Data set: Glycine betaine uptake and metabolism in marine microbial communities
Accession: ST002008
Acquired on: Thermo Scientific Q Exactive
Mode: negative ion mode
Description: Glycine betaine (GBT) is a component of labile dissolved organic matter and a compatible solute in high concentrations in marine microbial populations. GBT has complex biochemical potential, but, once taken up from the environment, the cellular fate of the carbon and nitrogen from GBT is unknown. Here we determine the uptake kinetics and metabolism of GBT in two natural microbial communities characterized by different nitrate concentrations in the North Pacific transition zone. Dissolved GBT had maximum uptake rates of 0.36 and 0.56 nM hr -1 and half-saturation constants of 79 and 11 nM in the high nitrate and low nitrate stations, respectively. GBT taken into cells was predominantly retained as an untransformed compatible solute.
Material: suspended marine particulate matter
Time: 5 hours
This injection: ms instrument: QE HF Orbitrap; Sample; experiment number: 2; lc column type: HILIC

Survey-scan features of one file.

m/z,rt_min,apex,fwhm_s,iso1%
80.916,7.19,9.6e4,8,-
146.972,7.24,9.5e4,22,-
154.087,7.26,1.4e5,9,-
65.013,7.27,6.2e5,9,-
92.024,7.27,5.5e5,7,-
114.935,7.27,4.8e5,10,-
148.050,7.27,2.9e5,5,-
177.077,7.27,2.1e5,7,-
93.008,7.27,1.8e5,7,-
146.071,7.27,1.6e5,7,-
111.019,7.27,1.4e5,8,-
102.055,7.27,9.2e4,11,-
82.040,7.29,4.7e5,6,-
133.051,7.29,2.8e5,8,-
122.035,7.29,2.4e5,7,-
129.091,7.29,7.4e4,9,-
60.979,7.30,2.2e5,27,-
214.080,7.30,2.0e5,6,-
172.062,7.30,1.6e5,7,-
162.078,7.30,1.4e5,6,-
121.040,7.30,1.1e5,6,-
161.045,7.30,9.2e4,9,-
208.061,7.30,8.2e4,12,-
240.871,7.32,1.1e5,6,-
166.957,7.32,1.1e5,12,-
138.066,7.34,1.9e5,9,-
252.938,7.34,1.0e5,9,-
325.184,7.34,9.4e4,9,-
74.023,7.34,9.4e4,9,-
145.051,7.35,6.6e5,9,-
131.035,7.35,5.0e5,4,-
118.040,7.35,4.6e5,4,-
171.067,7.35,4.4e5,10,-
134.035,7.35,4.0e5,4,-
136.051,7.35,3.9e5,8,-
163.062,7.35,3.8e5,9,-
82.029,7.35,3.3e5,9,-
150.066,7.35,3.3e5,4,-
123.055,7.35,3.3e5,9,-
144.056,7.35,2.7e5,15,-
147.067,7.35,2.5e5,15,-
175.062,7.35,2.2e5,7,-
173.082,7.35,2.1e5,7,-
60.967,7.35,1.9e5,6,-
173.046,7.35,1.5e5,9,-
89.013,7.35,1.5e5,11,-
96.056,7.35,1.4e5,6,-
92.049,7.35,1.1e5,25,-
137.035,7.35,1.0e5,9,-
141.001,7.37,9.2e4,25,-
164.035,7.38,1.8e5,33,-
146.024,7.38,1.3e5,31,-
114.935,7.40,5.1e5,6,-
60.870,7.42,6.4e5,9,-
120.056,7.43,6.1e5,5,-
105.045,7.43,4.9e5,5,-
121.051,7.43,4.8e5,15,-
130.040,7.43,4.7e5,5,-
157.051,7.43,4.7e5,8,-
171.067,7.43,4.7e5,4,-
186.078,7.43,3.7e5,14,-
159.067,7.43,3.4e5,5,-
61.027,7.43,3.1e5,23,-
162.067,7.43,2.5e5,24,-
61.998,7.43,1.7e5,14,-
101.023,7.45,1.0e5,8,-
123.901,7.48,2.2e5,41,-
126.986,7.48,1.8e5,25,-
312.902,7.48,1.0e5,11,-
154.087,7.48,6.4e4,6,-
114.935,7.49,3.8e5,79,-
194.905,7.49,1.5e5,23,-
125.994,7.49,1.0e5,13,-
239.140,7.51,1.3e5,10,-
105.935,7.51,1.2e5,70,-
222.915,7.51,1.1e5,21,-
115.033,7.51,1.1e5,12,-
61.017,7.53,2.0e5,10,-
79.956,7.53,8.4e4,7,-
228.008,7.54,1.7e5,17,-
156.942,7.57,1.4e5,32,-
99.925,7.57,9.4e4,12,-
92.024,7.59,5.4e5,6,-
82.029,7.59,5.4e5,5,-
136.051,7.59,4.8e5,5,-
134.035,7.59,4.4e5,6,-
123.055,7.59,4.4e5,6,-
110.035,7.59,4.2e5,4,-
157.051,7.59,4.1e5,6,-
186.078,7.59,3.9e5,6,-
150.066,7.59,3.6e5,6,-
81.045,7.59,3.5e5,9,-
165.019,7.59,3.2e5,90,-
131.035,7.59,3.2e5,18,-
121.051,7.59,3.2e5,9,-
107.024,7.59,3.1e5,6,-
65.997,7.59,3.1e5,7,-
138.066,7.59,3.0e5,9,-
111.055,7.59,2.9e5,7,-
124.051,7.59,2.3e5,8,-
